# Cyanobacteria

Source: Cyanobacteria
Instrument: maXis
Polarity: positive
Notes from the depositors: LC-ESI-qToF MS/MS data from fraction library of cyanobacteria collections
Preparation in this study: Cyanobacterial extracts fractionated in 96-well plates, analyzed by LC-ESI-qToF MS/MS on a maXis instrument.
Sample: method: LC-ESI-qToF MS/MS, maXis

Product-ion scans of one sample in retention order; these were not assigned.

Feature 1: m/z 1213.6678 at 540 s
535.268 = 4
607.291 = 100
608.294 = 39
609.293 = 11
610.291 = 4

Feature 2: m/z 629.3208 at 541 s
510.195 = 12
524.210 = 6
539.241 = 100
540.243 = 36
541.244 = 9
583.230 = 5

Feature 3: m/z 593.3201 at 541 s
62.091 = 17
123.117 = 16
184.887 = 15
259.105 = 18
301.085 = 16
310.252 = 18
312.335 = 15
411.359 = 15
461.226 = 23
462.232 = 15
464.245 = 16
476.258 = 27
492.212 = 18
494.548 = 18
505.217 = 24
505.252 = 23
522.303 = 16
527.273 = 15
531.235 = 15
532.238 = 22
533.251 = 100
534.254 = 20

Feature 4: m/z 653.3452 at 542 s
141.070 = 28
223.954 = 30
405.799 = 25
479.243 = 34
491.199 = 29
493.247 = 27
501.226 = 28
503.244 = 45
537.246 = 97
538.247 = 37
547.222 = 32
551.259 = 60
561.223 = 35
563.214 = 36
565.269 = 50
566.287 = 100
567.282 = 49
579.254 = 46
605.218 = 38
607.608 = 30
650.441 = 35
651.253 = 25

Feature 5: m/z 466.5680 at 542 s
179.184 = 44
194.041 = 55
210.100 = 70
242.281 = 48
243.066 = 55
261.089 = 42
281.723 = 56
301.206 = 100
305.118 = 53
321.196 = 40
323.229 = 47
336.180 = 48
339.214 = 45
392.229 = 69
393.376 = 39
399.204 = 49
407.208 = 42
423.245 = 55
464.384 = 42

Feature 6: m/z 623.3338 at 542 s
193.158 = 14
226.949 = 18
279.121 = 14
334.161 = 13
367.284 = 20
418.878 = 15
435.221 = 25
459.832 = 13
463.200 = 29
464.214 = 14
477.233 = 23
521.218 = 19
523.591 = 13
531.237 = 14
535.252 = 22
536.241 = 25
539.433 = 13
550.254 = 100
551.253 = 43
552.266 = 16
553.268 = 13
621.470 = 20

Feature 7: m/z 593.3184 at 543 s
399.788 = 22
421.233 = 18
432.209 = 19
441.819 = 20
445.199 = 32
461.231 = 25
464.207 = 18
472.749 = 18
478.260 = 39
493.282 = 21
504.242 = 18
505.221 = 27
505.253 = 18
507.420 = 20
515.232 = 27
533.255 = 100
534.254 = 63
546.216 = 18
549.272 = 24
550.266 = 20
578.230 = 19
582.079 = 19

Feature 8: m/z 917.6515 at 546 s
159.118 = 68
184.070 = 59
271.883 = 66
332.191 = 68
342.933 = 69
352.899 = 73
492.902 = 59
499.151 = 65
535.792 = 62
549.201 = 69
554.273 = 100
565.262 = 72
567.233 = 77
630.446 = 58
661.224 = 62
670.199 = 66
677.970 = 59
720.789 = 63
764.474 = 75
789.991 = 72
913.543 = 69
915.939 = 62

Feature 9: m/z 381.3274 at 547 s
109.099 = 70
149.094 = 71
193.160 = 68
219.223 = 68
245.217 = 68
287.899 = 71
292.193 = 77
295.191 = 100
299.184 = 74
311.188 = 71
313.172 = 65
314.850 = 62
316.675 = 65
325.978 = 64
331.209 = 61
331.238 = 64
337.230 = 67
340.193 = 62
347.329 = 67
351.167 = 88
359.295 = 61
360.269 = 73

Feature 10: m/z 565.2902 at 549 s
224.126 = 28
240.059 = 29
294.938 = 33
362.922 = 27
420.220 = 46
430.917 = 42
450.537 = 28
452.221 = 68
464.217 = 46
487.386 = 32
491.259 = 28
492.220 = 27
493.261 = 37
503.243 = 100
504.249 = 79
504.289 = 32
505.248 = 32
508.202 = 36
521.252 = 69
522.256 = 36
537.248 = 40
562.867 = 28

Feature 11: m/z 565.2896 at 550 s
226.949 = 37
258.282 = 18
294.942 = 17
362.926 = 16
405.203 = 27
421.223 = 25
433.243 = 16
434.234 = 18
453.219 = 20
463.173 = 18
477.192 = 16
477.261 = 23
478.197 = 16
478.238 = 21
493.250 = 36
503.242 = 100
504.243 = 19
519.241 = 19
521.252 = 53
522.251 = 16
537.245 = 37
538.253 = 16

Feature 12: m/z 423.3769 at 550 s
172.916 = 53
183.175 = 52
199.144 = 47
220.926 = 49
223.930 = 45
288.921 = 100
292.169 = 49
336.229 = 51
361.793 = 70
370.954 = 45
391.873 = 51
400.771 = 45

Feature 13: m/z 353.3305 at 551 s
151.076 = 56
215.029 = 41
216.924 = 86
216.974 = 43
218.919 = 43
220.940 = 44
231.143 = 58
257.269 = 44
277.109 = 43
279.273 = 51
288.921 = 29
313.291 = 100
314.313 = 38
321.078 = 45
332.100 = 46
333.851 = 70
334.203 = 57
351.279 = 45

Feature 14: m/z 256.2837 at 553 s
91.052 = 75
95.084 = 71
107.086 = 100
111.017 = 75
111.082 = 59
111.116 = 67
115.078 = 95
123.115 = 94
131.098 = 62
134.982 = 89
156.889 = 63
167.138 = 70
181.201 = 83
185.998 = 59
189.162 = 87
189.863 = 67
191.184 = 68
195.143 = 71
205.131 = 73
216.898 = 98
219.175 = 60
236.232 = 83

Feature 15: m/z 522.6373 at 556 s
129.074 = 76
144.868 = 90
184.883 = 78
200.951 = 73
216.928 = 73
220.935 = 76
226.151 = 98
240.902 = 90
242.278 = 98
256.268 = 82
270.313 = 86
284.284 = 80
292.095 = 88
327.345 = 96
385.189 = 98
385.244 = 100
435.226 = 76
479.348 = 78
519.314 = 94
519.423 = 84
519.486 = 78
520.315 = 84

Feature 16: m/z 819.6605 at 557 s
135.116 = 26
198.975 = 59
226.951 = 25
261.111 = 31
281.122 = 27
295.985 = 30
310.919 = 24
340.296 = 34
359.314 = 28
380.361 = 25
463.152 = 24
477.998 = 25
502.785 = 27
520.575 = 24
523.319 = 100
524.335 = 31
537.332 = 39
568.327 = 28
582.654 = 30
599.827 = 29
757.918 = 24
777.947 = 28

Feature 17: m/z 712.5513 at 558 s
189.088 = 25
226.950 = 41
244.227 = 22
304.995 = 22
349.141 = 20
362.930 = 21
371.160 = 38
385.243 = 25
421.310 = 20
432.097 = 20
498.906 = 23
536.467 = 100
537.473 = 57
538.468 = 22
539.658 = 22
550.806 = 20
589.258 = 20
620.754 = 23
644.514 = 23
683.431 = 20
708.992 = 23
709.448 = 21

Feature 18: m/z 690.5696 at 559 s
119.009 = 8
244.222 = 12
252.270 = 11
253.278 = 8
266.915 = 7
270.278 = 27
289.305 = 8
306.223 = 7
324.202 = 7
392.839 = 7
416.853 = 6
420.877 = 10
478.458 = 7
496.472 = 29
497.475 = 12
514.482 = 100
515.483 = 33
516.489 = 18
553.247 = 7
586.339 = 7
631.470 = 8
687.208 = 7

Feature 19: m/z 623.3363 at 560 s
261.108 = 6
430.930 = 7
434.251 = 8
435.214 = 6
436.217 = 8
441.317 = 6
449.231 = 7
450.242 = 11
451.255 = 8
452.207 = 6
462.194 = 6
463.209 = 7
464.222 = 8
477.226 = 14
478.235 = 7
479.238 = 9
522.610 = 6
535.238 = 7
539.834 = 6
550.259 = 100
551.258 = 27
620.411 = 8

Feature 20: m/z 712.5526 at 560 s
99.084 = 7
158.959 = 8
199.023 = 9
244.134 = 8
336.255 = 7
352.276 = 7
385.241 = 7
430.904 = 7
440.870 = 7
444.873 = 10
468.362 = 7
494.586 = 9
536.461 = 100
537.469 = 21
538.488 = 10
573.129 = 8
578.474 = 12
579.512 = 9
602.843 = 8
616.775 = 8
658.402 = 7
664.436 = 7

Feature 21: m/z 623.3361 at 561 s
114.072 = 9
226.955 = 13
291.188 = 8
329.245 = 9
407.223 = 7
422.246 = 8
450.250 = 11
463.202 = 17
477.227 = 35
493.741 = 8
509.667 = 9
521.225 = 14
533.274 = 12
536.241 = 8
547.295 = 7
550.256 = 100
551.258 = 36
552.256 = 16
595.252 = 7
596.253 = 17
605.303 = 11
621.412 = 10

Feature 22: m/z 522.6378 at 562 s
96.090 = 38
128.970 = 40
208.948 = 30
235.129 = 34
269.179 = 30
270.312 = 57
287.116 = 41
311.206 = 39
314.935 = 31
321.865 = 30
351.700 = 34
366.162 = 37
366.902 = 33
379.651 = 30
383.741 = 46
402.374 = 29
407.841 = 30
431.241 = 29
437.262 = 32
480.970 = 38
486.296 = 33
520.573 = 100

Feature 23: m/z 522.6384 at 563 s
174.132 = 51
189.085 = 52
223.147 = 51
245.890 = 57
260.888 = 49
270.309 = 100
277.344 = 53
302.013 = 49
320.868 = 58
342.130 = 58
387.265 = 52
423.858 = 58
424.875 = 49
429.275 = 54
461.167 = 57
480.269 = 51
486.651 = 52
488.308 = 53
506.549 = 65
507.414 = 55
519.218 = 71
520.413 = 49

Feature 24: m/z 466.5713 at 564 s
163.147 = 60
185.103 = 78
188.033 = 79
192.947 = 74
219.099 = 100
240.278 = 60
242.282 = 55
265.956 = 69
351.868 = 65
353.247 = 67
376.288 = 62
386.220 = 67
399.179 = 65
403.109 = 62
419.249 = 67
427.404 = 60
464.178 = 47
464.483 = 64

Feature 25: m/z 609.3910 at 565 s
226.957 = 9
313.196 = 11
322.220 = 9
336.919 = 8
358.254 = 8
421.236 = 17
462.246 = 8
476.270 = 8
487.231 = 11
493.256 = 10
522.300 = 23
523.297 = 22
533.249 = 27
534.262 = 15
535.268 = 32
564.296 = 13
581.314 = 28
582.309 = 13
584.316 = 9
588.601 = 9
591.538 = 11
607.289 = 100

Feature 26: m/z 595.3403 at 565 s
194.112 = 24
252.878 = 25
288.933 = 26
313.199 = 25
339.298 = 34
418.146 = 26
465.225 = 39
477.222 = 42
496.158 = 25
505.232 = 36
523.306 = 45
523.353 = 31
533.251 = 53
548.109 = 32
549.284 = 36
550.292 = 34
551.270 = 26
551.302 = 39
566.304 = 25
577.280 = 69
578.279 = 56
593.271 = 100

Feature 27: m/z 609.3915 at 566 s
226.106 = 10
421.239 = 12
435.261 = 8
445.831 = 9
460.223 = 8
465.238 = 10
476.262 = 12
493.248 = 18
507.270 = 9
522.300 = 41
523.298 = 15
533.249 = 22
533.316 = 9
534.263 = 10
534.369 = 9
535.269 = 12
537.270 = 9
578.258 = 9
581.312 = 23
582.302 = 15
583.336 = 9
607.287 = 100

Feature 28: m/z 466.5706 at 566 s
133.102 = 59
152.998 = 55
167.863 = 74
170.990 = 63
192.130 = 100
242.213 = 58
242.286 = 72
250.100 = 82
265.246 = 54
307.182 = 62
320.169 = 64
324.912 = 59
355.266 = 64
395.201 = 62
402.226 = 55
409.245 = 58
414.820 = 71
432.457 = 74
443.761 = 61
464.181 = 55
464.262 = 68
464.317 = 55

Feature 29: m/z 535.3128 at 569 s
168.152 = 23
220.934 = 18
235.132 = 17
262.130 = 20
263.159 = 18
264.931 = 20
313.220 = 19
396.887 = 20
411.716 = 17
433.188 = 19
435.251 = 72
436.253 = 29
447.213 = 66
453.802 = 19
461.229 = 20
491.593 = 19
504.821 = 18
506.236 = 25
507.275 = 100
532.353 = 19
533.249 = 19
533.328 = 26

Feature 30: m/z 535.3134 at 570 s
109.103 = 41
181.029 = 45
263.169 = 67
321.088 = 35
390.734 = 35
397.232 = 41
406.211 = 35
433.194 = 64
434.246 = 48
435.251 = 100
436.253 = 42
444.371 = 74
447.220 = 68
448.210 = 59
461.234 = 91
495.121 = 39
506.235 = 63
507.278 = 97
508.277 = 49
532.414 = 50
533.456 = 54
533.770 = 41
